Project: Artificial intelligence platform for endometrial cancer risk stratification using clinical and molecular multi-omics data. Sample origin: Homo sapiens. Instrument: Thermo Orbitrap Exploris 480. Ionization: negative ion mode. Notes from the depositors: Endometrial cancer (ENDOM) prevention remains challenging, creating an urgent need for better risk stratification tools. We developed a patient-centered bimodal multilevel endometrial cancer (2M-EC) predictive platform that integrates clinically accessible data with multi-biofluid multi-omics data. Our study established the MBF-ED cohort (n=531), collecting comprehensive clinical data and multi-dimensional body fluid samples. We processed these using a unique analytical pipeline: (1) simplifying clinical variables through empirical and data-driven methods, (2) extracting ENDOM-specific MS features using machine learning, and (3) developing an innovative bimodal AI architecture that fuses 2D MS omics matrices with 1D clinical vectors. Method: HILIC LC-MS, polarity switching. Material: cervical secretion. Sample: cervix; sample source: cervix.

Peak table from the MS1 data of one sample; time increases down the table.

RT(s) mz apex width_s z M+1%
102 839.564 1.8e5 9 - -
102 243.124 1.5e5 7 - -
102 137.036 1.5e5 7 - -
103 247.002 1.7e5 7 - -
103 158.912 1.4e5 6 - -
103 831.589 1.4e5 8 - -
103 877.566 1.1e5 7 - -
104 166.018 1.1e6 21 - -
104 124.007 9.5e5 11 - -
104 87.012 4.4e5 16 - -
104 256.192 3.6e5 16 - -
104 155.021 2.7e5 36 - -
104 248.035 2.2e5 15 - -
104 122.982 1.8e5 28 - -
104 144.968 1.5e5 12 - -
104 764.523 6.1e5 16 1 50
104 126.996 3.3e5 88 - -
104 127.001 2.8e5 21 - -
104 838.560 2.8e5 20 - -
104 801.585 2.2e5 15 - -
104 134.895 2.1e5 15 - -
104 120.975 1.9e5 9 - -
105 201.008 2.0e5 10 - -
106 185.043 5.6e5 16 - -
106 220.029 2.7e5 17 - -
106 201.077 1.8e5 13 - -
106 131.944 1.2e5 5 - -
106 762.505 4.9e5 14 - -
106 755.579 3.3e5 19 - -
106 930.609 2.2e5 19 - -
106 185.075 1.6e5 12 - -
107 800.582 4.6e5 15 - -
107 906.615 2.2e5 23 - -
107 856.606 1.9e5 15 - -
107 184.986 1.8e5 9 - -
107 165.006 1.7e5 14 - -
107 881.518 1.6e5 6 - -
107 244.932 1.5e5 18 - -
108 197.032 1.6e6 11 - -
108 122.033 1.2e6 7 - -
108 115.040 7.0e5 7 - -
108 725.534 6.1e5 18 - -
108 157.048 5.7e5 24 - -
108 210.044 4.1e5 15 - -
108 240.019 3.2e5 16 - -
108 75.045 3.1e5 20 - -
108 932.624 2.7e5 14 1 53
108 219.064 2.6e5 15 - -
108 111.929 1.5e5 7 - -
108 148.040 1.5e5 10 - -
108 136.027 1.5e5 7 - -
108 165.982 1.2e5 7 - -
108 115.921 2.0e6 4 - -
108 138.982 1.2e6 12 - -
108 183.103 4.5e5 32 - -
108 500.469 3.4e5 14 - -
108 796.585 2.5e5 21 - -
108 229.033 1.2e5 6 - -
109 830.630 7.0e5 15 1 40
109 754.575 6.4e5 22 - -
109 165.019 1.9e5 34 - -
109 931.612 1.5e5 8 - -
109 113.926 1.3e5 14 - -
109 158.061 1.1e5 9 - -
110 93.035 3.3e5 29 - -
110 121.955 3.0e5 12 - -
110 858.621 2.2e5 9 - -
110 473.364 1.6e5 12 - -
110 197.082 1.6e5 6 - -
110 283.257 1.6e5 10 - -
110 280.077 1.2e5 9 - -
110 146.966 5.7e5 23 - -
110 756.590 3.9e5 16 1 45
110 197.013 1.8e5 15 - -
110 141.936 1.6e5 16 - -
110 164.003 1.4e5 7 - -
111 78.919 1.4e6 9 - -
111 700.529 1.4e6 18 1 47
111 828.614 1.0e6 16 1 52
111 872.599 5.5e5 16 1 59
111 188.020 5.2e5 18 - -
111 95.976 4.6e5 30 - -
111 870.580 4.6e5 14 1 52
111 847.628 3.2e5 16 - -
111 218.140 1.8e5 9 - -
111 160.957 1.4e5 9 - -
111 137.994 1.2e5 11 - -
112 115.921 2.0e6 9 - -
112 763.511 2.9e5 17 - -
112 591.391 2.6e5 22 - -
112 166.063 2.3e5 50 - -
112 123.975 2.0e5 20 - -
112 389.231 1.5e5 3 - -
112 137.941 1.4e5 8 - -
112 417.226 1.3e5 7 - -
112 213.186 1.3e5 5 - -
112 770.570 1.7e6 16 1 48
112 768.555 1.6e6 15 1 48
112 591.463 3.7e5 71 - -
112 605.406 3.3e5 28 1 55
112 199.022 2.8e5 29 - -
112 120.975 2.1e5 12 - -
112 507.293 2.0e5 8 - -
112 148.062 1.9e5 26 - -
112 577.484 1.5e5 10 - -
112 290.034 1.4e5 14 - -
113 698.514 1.4e6 16 1 47
113 738.508 4.2e5 30 - -
113 430.227 3.1e5 7 - -
113 831.590 2.2e5 13 - -
113 926.609 2.0e5 17 - -
113 131.944 1.4e5 7 - -
114 169.012 1.1e6 32 - -
114 846.623 7.7e5 17 - -
114 511.304 1.9e5 13 - -
114 349.202 1.6e5 11 - -
114 924.594 1.9e5 16 - -
114 223.020 1.7e5 6 - -
114 140.035 1.7e5 17 - -
114 508.305 1.6e5 24 - -
114 129.092 1.6e5 15 - -
115 607.370 1.8e5 21 - -
115 437.327 1.4e5 5 - -
116 78.919 1.3e6 6 - -
116 100.040 1.5e5 5 - -
116 835.531 1.4e5 7 - -
116 220.040 3.1e5 24 - -
116 830.588 2.3e5 16 - -
116 311.296 1.8e5 10 - -
116 169.048 1.6e5 3 - -
116 574.457 1.5e5 7 - -
116 491.374 1.4e5 13 - -
117 111.020 1.2e6 22 - -
117 231.124 6.4e5 10 - -
117 208.029 4.3e5 21 - -
117 225.113 2.3e5 9 - -
117 249.044 2.1e5 8 - -
117 199.098 1.4e5 5 - -
117 217.042 1.3e5 7 - -
118 509.289 2.7e5 14 - -
118 74.033 1.4e5 19 - -
118 143.021 1.3e5 18 - -
118 847.582 3.3e5 20 1 50
118 167.010 2.0e5 21 - -
118 127.015 1.9e5 19 - -
118 148.040 1.5e5 15 - -
119 802.598 1.1e6 19 - -
119 804.613 6.9e5 20 - -
119 729.564 4.7e5 21 - -
119 739.511 2.2e5 30 - -
119 248.035 1.2e5 5 - -
120 115.921 1.6e6 21 - -
120 85.004 1.2e6 79 - -
120 904.599 2.8e5 22 - -
120 155.033 2.7e5 19 - -
120 210.089 2.5e5 12 - -
120 104.018 2.4e5 19 - -
120 125.097 2.3e5 18 - -
120 327.154 2.0e5 9 - -
120 178.072 2.0e5 11 - -
120 160.912 1.6e5 37 - -
120 119.982 1.4e5 13 - -
120 93.009 1.3e5 7 - -
120 80.917 1.5e6 26 - -
120 225.150 8.8e5 9 - -
120 280.132 5.1e5 9 - -
120 730.575 5.0e5 20 1 50
120 128.072 2.1e5 20 - -
120 697.481 1.7e5 17 - -
120 181.160 1.6e5 5 - -
120 671.466 1.6e5 11 - -
120 287.129 1.5e5 9 - -
120 346.161 1.5e5 5 - -
120 114.056 1.2e5 4 - -
120 219.008 1.2e5 5 - -
121 324.179 7.9e5 10 - -
121 352.175 4.7e5 9 - -
121 213.075 4.0e5 38 - -
121 832.604 1.9e5 12 - -
121 340.153 1.7e5 8 - -
121 200.174 1.7e5 10 - -
121 285.271 1.6e5 15 - -
121 759.518 1.6e5 18 - -
121 756.553 1.4e5 26 - -
121 344.998 1.3e5 10 - -
122 78.919 1.2e6 3 - -
122 249.063 1.2e5 5 - -
122 745.559 1.3e6 18 - -
122 845.567 3.1e5 14 - -
122 844.568 2.9e5 13 - -
122 155.083 2.6e5 23 - -
122 216.049 2.1e5 38 - -
122 235.182 1.7e5 19 - -
122 999.738 1.5e5 3 - -
122 211.134 1.5e5 11 - -
122 174.002 1.3e5 16 - -
122 185.155 1.3e5 16 - -
123 819.550 3.4e5 20 - -
123 900.594 3.2e5 14 - -
123 137.036 3.1e5 17 - -
123 337.206 1.2e5 4 - -
123 219.176 1.1e5 5 - -
124 741.529 4.9e5 18 - -
124 96.020 3.7e5 12 - -
124 805.616 3.3e5 19 - -
124 320.114 1.4e5 9 - -
124 803.601 5.1e5 17 - -
124 898.580 4.8e5 14 1 54
124 846.580 3.8e5 15 - -
124 225.027 3.4e5 20 - -
124 177.023 2.9e5 22 - -
124 289.050 2.7e5 15 - -
124 353.211 2.1e5 22 - -
124 201.077 1.5e5 7 - -
124 230.067 1.4e5 15 - -
124 113.061 1.3e5 5 - -
124 212.104 1.2e5 6 - -
125 156.991 9.4e5 25 - -
125 143.071 5.8e5 18 - -
125 277.217 2.1e5 15 - -
125 901.597 2.0e5 13 - -
125 120.976 1.8e5 15 - -
125 228.205 1.5e5 26 - -
125 90.956 1.5e5 9 - -
125 805.573 1.5e5 17 - -
125 362.240 1.4e5 13 - -
125 774.544 1.4e5 5 - -
126 78.919 1.3e6 17 - -
126 72.009 7.4e5 89 - -
126 174.056 1.7e5 15 - -
126 124.991 1.7e6 3 - -
126 99.009 6.4e5 20 - -
126 746.562 3.8e5 19 - -
126 135.066 3.0e5 11 - -
126 169.087 2.8e5 18 - -
126 507.273 2.7e5 14 - -
126 90.732 2.4e5 15 - -
126 155.046 2.0e5 32 - -
126 450.323 1.7e5 7 - -
126 179.071 1.6e5 7 - -
126 802.559 1.5e5 10 - -
126 82.505 1.5e5 13 - -
126 822.569 1.4e5 13 - -
127 740.524 1.2e6 20 - -
127 101.024 8.9e5 9 - -
127 814.561 3.8e5 15 1 67
127 171.027 3.5e5 20 - -
127 226.019 2.4e5 21 - -
127 428.277 1.8e5 11 - -
127 281.175 1.7e5 9 - -
127 914.552 1.2e5 5 - -
127 277.123 1.2e5 3 - -
127 170.057 1.2e5 13 - -
128 240.124 2.0e5 33 - -
128 143.992 2.0e5 14 - -
128 276.943 1.5e5 7 - -
128 195.088 1.5e5 5 - -
128 116.934 1.4e5 11 - -
128 826.599 1.2e5 5 - -
128 491.375 1.4e5 5 - -
128 505.277 1.3e5 3 - -
128 144.046 1.3e5 14 - -
129 173.118 4.7e5 11 - -
129 473.288 2.8e5 15 - -
129 271.076 1.9e5 22 - -
129 483.273 1.4e5 11 - -
129 116.072 1.2e5 3 - -
129 90.843 1.1e5 10 - -
130 391.286 1.3e6 25 1 27
130 182.997 6.4e5 13 - -
130 338.240 2.5e5 18 - -
130 366.271 1.6e5 17 - -
130 579.340 1.4e5 7 - -
130 99.045 1.4e5 11 - -
130 167.046 1.3e5 19 - -
130 237.109 1.2e5 21 - -
130 125.929 1.9e6 12 - -
130 101.024 9.5e5 8 - -
130 149.028 6.8e5 14 - -
130 361.236 6.7e5 17 - -
130 319.080 4.4e5 20 - -
130 254.907 1.8e5 11 - -
130 254.140 1.7e5 7 - -
130 761.580 1.5e5 11 - -
130 86.000 1.5e5 22 - -
130 776.581 1.5e5 13 - -
130 166.984 1.4e5 15 - -
130 158.912 1.3e5 22 - -
130 528.971 1.3e5 9 - -
130 145.014 1.1e5 5 - -
131 117.019 4.2e5 14 - -
131 177.041 3.2e5 26 - -
131 305.023 3.0e5 10 - -
131 167.119 2.2e5 17 - -
131 114.056 2.0e5 9 - -
131 221.067 1.7e5 8 - -
131 194.940 1.7e5 11 - -
131 139.026 1.4e5 21 - -
131 256.997 1.3e5 11 - -
131 386.205 1.3e5 3 - -
131 337.206 1.3e5 5 - -
131 175.025 1.3e5 7 - -
131 430.227 1.2e5 7 - -
132 790.561 8.9e5 8 1 51
132 128.018 6.6e5 24 - -
132 199.059 5.3e5 5 - -
132 788.546 3.7e5 19 1 44
132 223.020 2.1e5 11 - -
132 181.063 2.1e5 11 - -
132 176.929 1.9e5 12 - -
132 158.061 1.7e5 16 - -
132 311.296 1.5e5 10 - -
132 140.035 1.1e5 9 - -
132 792.575 7.5e5 7 1 35
132 291.072 6.5e5 9 - -
132 198.992 4.5e5 18 - -
132 504.274 4.4e5 21 - -
132 717.528 4.2e5 13 - -
132 498.290 3.8e5 15 1 32
132 159.030 2.8e5 17 - -
132 71.050 2.7e5 8 - -
132 185.082 2.3e5 13 - -
132 227.054 2.3e5 5 - -
132 363.252 2.2e5 22 - -
132 443.171 2.2e5 15 - -
132 205.070 2.1e5 34 - -
132 229.071 2.0e5 15 - -
132 254.961 1.7e5 9 - -
132 277.123 1.6e5 11 - -
132 375.179 1.6e5 11 - -
132 136.027 1.4e5 18 - -
133 255.226 2.7e5 5 - -
133 382.043 2.4e5 7 - -
133 313.192 2.4e5 4 - -
133 702.541 2.3e5 34 - -
133 337.078 2.3e5 9 - -
133 301.093 2.3e5 6 - -
133 778.598 2.0e5 6 - -
133 233.104 1.7e5 6 - -
133 124.040 1.4e5 29 - -
133 135.045 1.4e5 13 - -
134 398.283 7.8e5 5 1 28
134 126.002 3.9e5 15 - -
134 175.014 2.8e5 5 - -
134 144.968 1.8e5 3 - -
134 295.036 1.6e5 3 - -
134 169.992 1.5e5 9 - -
134 146.983 1.2e5 3 - -
135 116.973 8.4e5 5 - -
135 118.970 3.1e5 5 - -
135 219.176 1.4e5 7 - -
135 125.991 1.2e5 12 - -
135 174.934 1.2e5 8 - -
135 119.947 1.3e6 5 - -
135 357.998 1.1e6 5 - -
135 716.524 9.2e5 15 - -
135 228.161 5.6e5 26 - -
135 359.995 4.5e5 4 - -
135 121.944 3.7e5 7 - -
135 373.972 2.7e5 3 - -
135 137.011 1.9e5 42 - -
135 149.987 1.9e5 12 - -
135 179.108 1.9e5 19 - -
135 477.217 1.5e5 3 - -
135 212.104 1.2e5 7 - -
136 204.067 1.6e6 34 - -
136 794.545 1.2e6 11 - -
136 182.950 3.7e5 7 - -
136 378.232 3.3e5 9 - -
136 125.995 3.2e5 17 - -
136 198.018 2.0e5 7 - -
136 179.910 1.5e5 5 - -
136 232.011 1.4e5 13 - -
136 469.365 1.4e5 8 - -
136 464.347 1.3e5 14 - -
136 169.062 1.3e5 11 - -
137 792.531 1.5e6 9 1 52
137 714.508 5.5e5 12 1 42
137 266.804 4.9e5 7 - -
137 766.511 4.9e5 5 1 55
137 243.028 4.7e5 11 - -
137 177.913 4.5e5 6 - -
137 198.840 3.1e5 7 - -
137 704.560 2.5e5 14 - -
137 304.743 2.4e5 7 - -
137 212.002 2.2e5 46 - -
137 268.013 1.9e5 15 - -
137 786.528 1.7e5 21 - -
137 197.057 1.6e5 15 - -
137 248.035 1.6e5 19 - -
137 266.128 1.6e5 5 - -
137 228.124 1.5e5 18 - -
137 539.431 1.5e5 17 - -
137 245.025 1.4e5 5 - -
137 712.492 1.3e5 5 - -
137 184.947 1.3e5 6 - -
137 492.596 1.3e5 5 - -
137 314.726 1.2e5 5 - -
137 213.017 1.4e6 11 - -
137 467.375 8.4e5 9 1 26
